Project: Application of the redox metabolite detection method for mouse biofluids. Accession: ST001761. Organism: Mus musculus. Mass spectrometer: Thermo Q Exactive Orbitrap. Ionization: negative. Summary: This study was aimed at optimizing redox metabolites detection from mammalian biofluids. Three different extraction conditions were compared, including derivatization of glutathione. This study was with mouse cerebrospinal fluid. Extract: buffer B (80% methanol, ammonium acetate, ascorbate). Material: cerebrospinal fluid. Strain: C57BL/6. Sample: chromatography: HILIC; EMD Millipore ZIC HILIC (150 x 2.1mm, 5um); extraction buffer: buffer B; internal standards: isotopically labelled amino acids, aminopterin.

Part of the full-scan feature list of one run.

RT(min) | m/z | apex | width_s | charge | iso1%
11.08 | 488.110 | 1.6e4 | 14 | - | -
11.08 | 196.011 | 1.6e4 | 11 | - | -
11.12 | 182.964 | 2.5e4 | 20 | - | -
11.12 | 128.997 | 2.0e4 | 11 | - | -
11.12 | 139.015 | 1.5e4 | 20 | - | -
11.15 | 134.047 | 3.2e4 | 9 | - | -
11.15 | 112.999 | 2.2e4 | 61 | - | -
11.15 | 123.009 | 1.8e4 | 39 | - | -
11.15 | 130.087 | 1.6e4 | 18 | - | -
11.15 | 139.040 | 1.5e4 | 18 | - | -
11.19 | 123.056 | 2.3e4 | 94 | - | -
11.19 | 158.976 | 2.1e4 | 31 | - | -
11.19 | 227.165 | 1.8e4 | 10 | - | -
11.19 | 212.075 | 1.7e4 | 11 | - | -
11.19 | 90.028 | 1.7e4 | 24 | - | -
11.19 | 434.843 | 1.5e4 | 12 | - | -
11.23 | 169.087 | 4.0e4 | 42 | - | -
11.23 | 211.134 | 2.1e4 | 11 | - | -
11.26 | 185.009 | 4.2e4 | 9 | - | -
11.26 | 241.035 | 3.0e4 | 5 | - | -
11.26 | 155.947 | 3.0e4 | 18 | - | -
11.26 | 294.179 | 2.9e4 | 4 | - | -
11.26 | 123.902 | 2.4e4 | 35 | - | -
11.26 | 151.077 | 2.3e4 | 134 | - | -
11.26 | 199.025 | 2.0e4 | 33 | - | -
11.26 | 133.014 | 1.9e4 | 20 | - | -
11.26 | 188.955 | 1.6e4 | 15 | - | -
11.26 | 312.902 | 1.6e4 | 19 | - | -
11.26 | 298.157 | 1.5e4 | 9 | - | -
11.30 | 312.914 | 3.6e4 | 20 | - | -
11.30 | 93.019 | 2.8e4 | 9 | - | -
11.30 | 156.955 | 2.2e4 | 46 | - | -
11.30 | 166.066 | 2.1e4 | 11 | - | -
11.30 | 225.150 | 1.6e4 | 5 | - | -
11.30 | 396.936 | 1.6e4 | 46 | - | -
11.30 | 153.031 | 1.6e4 | 26 | - | -
11.30 | 282.911 | 1.5e4 | 18 | - | -
11.33 | 96.985 | 2.6e4 | 61 | - | -
11.33 | 207.139 | 2.2e4 | 42 | - | -
11.33 | 94.984 | 1.9e4 | 11 | - | -
11.33 | 296.883 | 1.8e4 | 14 | - | -
11.33 | 140.035 | 1.5e4 | 20 | - | -
11.37 | 149.061 | 1.9e4 | 37 | - | -
11.37 | 182.956 | 1.8e4 | 15 | - | -
11.37 | 346.878 | 1.6e4 | 11 | - | -
11.37 | 164.057 | 1.5e4 | 20 | - | -
11.41 | 260.929 | 2.3e4 | 14 | - | -
11.41 | 286.923 | 2.0e4 | 7 | - | -
11.41 | 78.959 | 1.8e4 | 22 | - | -
11.41 | 173.118 | 1.5e4 | 11 | - | -
11.44 | 173.958 | 7.9e4 | 39 | - | -
11.44 | 394.965 | 4.7e4 | 11 | - | -
11.44 | 294.135 | 2.7e4 | 14 | - | -
11.44 | 313.931 | 2.4e4 | 8 | - | -
11.44 | 166.023 | 2.3e4 | 50 | - | -
11.44 | 309.174 | 2.1e4 | 11 | - | -
11.44 | 105.936 | 2.0e4 | 42 | - | -
11.44 | 158.944 | 1.7e4 | 33 | - | -
11.44 | 137.967 | 1.6e4 | 26 | - | -
11.44 | 213.150 | 1.6e4 | 31 | - | -
11.44 | 259.921 | 1.6e4 | 8 | - | -
11.44 | 77.970 | 1.5e4 | 28 | - | -
11.46 | 266.151 | 1.5e4 | 10 | - | -
11.48 | 292.891 | 2.6e4 | 11 | - | -
11.48 | 151.051 | 1.5e4 | 13 | - | -
11.52 | 96.977 | 8.4e4 | 11 | - | -
11.52 | 360.888 | 2.1e4 | 28 | - | -
11.52 | 158.010 | 1.9e4 | 20 | - | -
11.52 | 125.036 | 1.6e4 | 24 | - | -
11.52 | 227.129 | 1.6e4 | 8 | - | -
11.52 | 373.063 | 1.5e4 | 7 | - | -
11.55 | 155.108 | 4.6e4 | 271 | - | -
11.55 | 93.019 | 4.2e4 | 85 | - | -
11.55 | 179.989 | 2.5e4 | 24 | - | -
11.55 | 138.942 | 2.1e4 | 42 | - | -
11.55 | 157.051 | 2.0e4 | 77 | - | -
11.55 | 163.113 | 1.8e4 | 9 | - | -
11.55 | 362.855 | 1.7e4 | 4 | - | -
11.55 | 191.108 | 1.6e4 | 9 | - | -
11.55 | 197.958 | 1.6e4 | 39 | - | -
11.55 | 248.927 | 1.5e4 | 18 | - | -
11.59 | 274.925 | 2.0e4 | 14 | - | -
11.63 | 96.977 | 8.3e4 | 9 | - | -
11.63 | 216.934 | 6.7e4 | 15 | - | -
11.63 | 336.057 | 4.2e4 | 21 | - | -
11.63 | 256.927 | 4.0e4 | 14 | - | -
11.63 | 138.988 | 2.5e4 | 13 | - | -
11.63 | 316.882 | 2.2e4 | 10 | - | -
11.63 | 134.961 | 2.2e4 | 42 | - | -
11.63 | 322.899 | 2.0e4 | 15 | - | -
11.63 | 188.020 | 1.9e4 | 24 | - | -
11.66 | 287.953 | 8.5e4 | 10 | - | -
11.66 | 150.963 | 8.2e4 | 13 | - | -
11.66 | 110.970 | 6.4e4 | 15 | - | -
11.66 | 270.939 | 5.9e4 | 13 | - | -
11.66 | 366.927 | 5.8e4 | 11 | 1 | 21
11.66 | 184.938 | 4.9e4 | 13 | - | -
11.66 | 209.976 | 4.2e4 | 15 | - | -
11.66 | 134.047 | 3.8e4 | 13 | - | -
11.66 | 144.946 | 3.0e4 | 15 | - | -
